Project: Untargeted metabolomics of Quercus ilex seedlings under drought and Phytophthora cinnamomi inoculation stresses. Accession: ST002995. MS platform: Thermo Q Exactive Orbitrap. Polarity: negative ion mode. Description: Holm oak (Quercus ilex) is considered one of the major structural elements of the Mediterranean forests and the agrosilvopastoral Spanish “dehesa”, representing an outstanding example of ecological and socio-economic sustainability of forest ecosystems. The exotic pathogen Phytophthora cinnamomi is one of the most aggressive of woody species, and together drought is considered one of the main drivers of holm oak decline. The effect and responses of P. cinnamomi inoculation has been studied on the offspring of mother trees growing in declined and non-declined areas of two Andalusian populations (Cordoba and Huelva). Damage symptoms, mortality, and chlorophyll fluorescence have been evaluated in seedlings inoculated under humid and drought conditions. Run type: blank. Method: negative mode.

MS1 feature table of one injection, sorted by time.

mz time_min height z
99.9257 10.21 1.2e6 -
537.0973 10.21 2.5e5 -
662.8500 10.21 1.5e5 -
112.9821 10.22 2.9e6 -
401.1223 10.22 9.1e5 1
116.9208 10.22 7.8e5 -
469.1099 10.22 4.8e5 -
520.3848 10.22 4.6e5 -
385.1063 10.22 1.8e5 -
248.9736 10.22 2.7e5 -
248.9467 10.22 2.7e5 -
213.9106 10.22 2.2e5 -
395.1054 10.22 1.7e5 -
478.3900 10.23 1.9e6 1
154.9736 10.23 1.3e6 -
131.9442 10.24 1.8e6 -
204.9702 10.24 2.1e5 -
275.0384 10.24 1.7e5 -
166.9936 10.24 2.0e6 -
104.9538 10.24 5.5e5 -
144.9236 10.25 3.2e6 -
112.4209 10.25 2.1e5 -
313.2383 10.25 1.6e5 -
501.1153 10.25 1.8e5 -
328.8892 10.25 1.7e5 -
239.0596 10.26 1.8e5 -
299.1484 10.26 3.3e5 -
298.1561 10.27 9.0e5 -
271.2278 10.27 2.6e5 -
112.9822 10.27 2.7e6 -
113.5576 10.27 8.6e5 -
113.0242 10.27 5.6e5 -
112.9948 10.28 3.5e5 -
369.2433 10.28 2.0e5 -
112.9896 10.29 2.7e6 -
447.1432 10.29 7.2e5 1
583.1180 10.29 2.1e5 -
379.1557 10.29 1.8e6 1
129.9757 10.29 7.8e5 -
515.1304 10.29 3.5e5 -
131.9442 10.30 1.8e6 -
367.2462 10.30 7.2e5 1
761.3898 10.30 5.6e5 1
241.0720 10.30 5.0e5 -
279.1634 10.30 2.1e5 -
382.9251 10.30 2.0e5 -
503.2212 10.30 1.6e5 -
249.1494 10.30 8.0e5 -
435.2339 10.30 3.1e5 -
113.5564 10.31 9.8e5 -
118.9265 10.31 4.0e5 -
112.4192 10.32 9.5e5 -
96.9708 10.32 2.0e5 -
112.4179 10.35 5.5e5 -
889.3982 10.35 1.9e5 -
112.9813 10.35 2.7e6 -
542.8401 10.35 1.6e5 -
91.0036 10.36 3.1e6 -
504.8643 10.37 2.0e5 -
269.2121 10.38 2.1e5 -
323.1683 10.39 5.6e5 1
271.2279 10.39 2.0e5 -
112.4044 10.40 1.8e5 -
99.9257 10.40 1.1e6 -
306.9188 10.40 7.2e5 -
248.9467 10.40 2.7e5 -
402.8943 10.41 2.4e5 -
532.8658 10.41 2.2e5 -
241.5736 10.41 1.7e5 -
444.8923 10.41 1.6e5 -
131.9442 10.43 1.7e6 -
431.1920 10.43 1.6e5 -
113.5564 10.43 9.7e5 -
248.9734 10.43 3.0e5 -
390.8742 10.43 1.6e5 -
246.9502 10.44 3.2e5 -
112.9819 10.44 3.1e6 -
387.1141 10.44 1.8e5 -
144.9236 10.45 3.1e6 -
398.8860 10.45 3.2e5 -
210.8838 10.45 1.5e5 -
118.9264 10.46 3.9e5 -
464.8784 10.46 3.4e5 -
112.4201 10.46 7.7e5 -
407.2225 10.46 5.4e5 -
646.8553 10.46 1.6e5 -
113.0124 10.48 1.6e5 -
113.1532 10.48 2.1e5 -
131.9442 10.49 1.7e6 -
325.2001 10.49 2.4e5 -
91.0036 10.49 3.0e6 -
113.5556 10.50 8.1e5 -
428.2074 10.50 2.6e5 -
334.9063 10.50 4.0e5 -
248.9735 10.50 2.7e5 -
719.8581 10.51 1.8e5 -
131.9442 10.52 1.8e6 -
277.1839 10.52 3.8e5 1
118.9265 10.52 3.8e5 -
279.1634 10.52 2.4e5 -
113.5562 10.54 1.1e6 -
591.1165 10.55 2.4e5 -
131.9442 10.56 1.7e6 -
523.1290 10.56 4.0e5 -
530.1494 10.56 3.5e5 -
325.2037 10.56 3.4e5 -
394.1747 10.57 1.3e6 -
462.1624 10.57 5.9e5 -
271.2278 10.57 4.4e5 -
327.1797 10.57 2.4e6 1
327.1901 10.57 1.1e6 1
325.1640 10.57 4.1e5 -
513.1309 10.57 3.4e5 -
248.9467 10.57 2.9e5 -
581.1185 10.57 2.4e5 -
83.9307 10.57 2.0e5 -
168.9893 10.57 1.8e5 -
174.9479 10.57 1.8e5 -
377.1612 10.58 9.9e5 1
445.1437 10.58 4.4e5 -
239.0596 10.58 1.8e5 -
112.9816 10.59 2.8e6 -
114.9494 10.59 2.2e5 -
248.9727 10.59 2.9e5 -
112.4046 10.59 1.8e5 -
112.9931 10.60 5.9e5 -
248.9735 10.60 2.6e5 -
112.4183 10.60 1.2e6 -
113.5562 10.60 1.2e6 -
99.9257 10.60 1.1e6 -
455.1419 10.60 4.0e5 -
100.9368 10.60 2.3e5 -
395.1665 10.62 2.7e5 -
423.1610 10.62 2.2e5 -
659.1041 10.62 2.1e5 -
112.9460 10.62 3.3e5 -
112.9744 10.62 3.1e5 -
112.9959 10.62 2.6e5 -
248.5813 10.62 1.7e5 -
407.2224 10.63 1.1e6 1
96.9712 10.63 1.7e5 -
166.9242 10.63 1.7e5 -
447.1433 10.64 4.9e5 -
197.0272 10.64 2.7e5 -
339.2326 10.64 2.5e5 -
461.1591 10.64 2.3e6 -
733.1080 10.64 2.2e5 -
597.1335 10.66 6.2e5 1
665.1211 10.66 4.1e5 1
379.1557 10.66 1.2e6 1
112.4203 10.66 7.8e5 -
112.9466 10.66 2.9e5 -
515.1302 10.66 2.7e5 -
113.0115 10.66 2.1e5 -
312.1719 10.67 2.0e6 -
313.1642 10.67 5.4e5 -
314.9377 10.67 2.5e5 -
248.9467 10.67 2.1e5 -
376.9034 10.67 2.0e5 -
113.5584 10.67 1.7e5 -
529.1461 10.67 1.2e6 -
112.9718 10.67 3.4e5 -
113.0243 10.68 5.8e5 -
100.9259 10.68 2.3e5 -
395.1778 10.68 1.8e5 -
801.0958 10.68 1.7e5 -
131.9442 10.68 1.9e6 -
279.1634 10.68 4.3e5 -
112.4178 10.69 6.1e5 -
91.0036 10.69 2.9e6 -
448.9962 10.69 1.6e5 -
568.9024 10.70 2.2e5 -
113.1533 10.70 2.1e5 -
466.8735 10.70 1.7e5 -
113.5565 10.71 1.0e6 -
112.4190 10.71 9.8e5 -
271.2278 10.71 8.5e5 1
538.8663 10.71 1.8e5 -
131.9442 10.71 1.9e6 -
112.9966 10.71 3.1e5 -
248.9734 10.71 2.7e5 -
570.9000 10.71 1.8e5 -
583.1179 10.71 1.6e5 -
371.9005 10.71 1.6e5 -
313.1744 10.72 1.9e5 -
401.9251 10.72 1.7e5 -
248.9734 10.73 2.3e5 -
337.1841 10.73 1.7e5 -
572.8513 10.73 1.6e5 -
534.9420 10.73 1.8e5 -
112.9593 10.74 2.2e5 -
888.7932 10.74 1.8e5 -
265.9505 10.75 1.7e5 -
112.4044 10.76 1.8e5 -
131.9442 10.76 1.8e6 -
421.1875 10.77 5.9e5 1
248.9467 10.77 2.5e5 -
897.4207 10.77 1.5e5 -
489.1749 10.77 3.5e5 -
374.9060 10.78 4.7e5 -
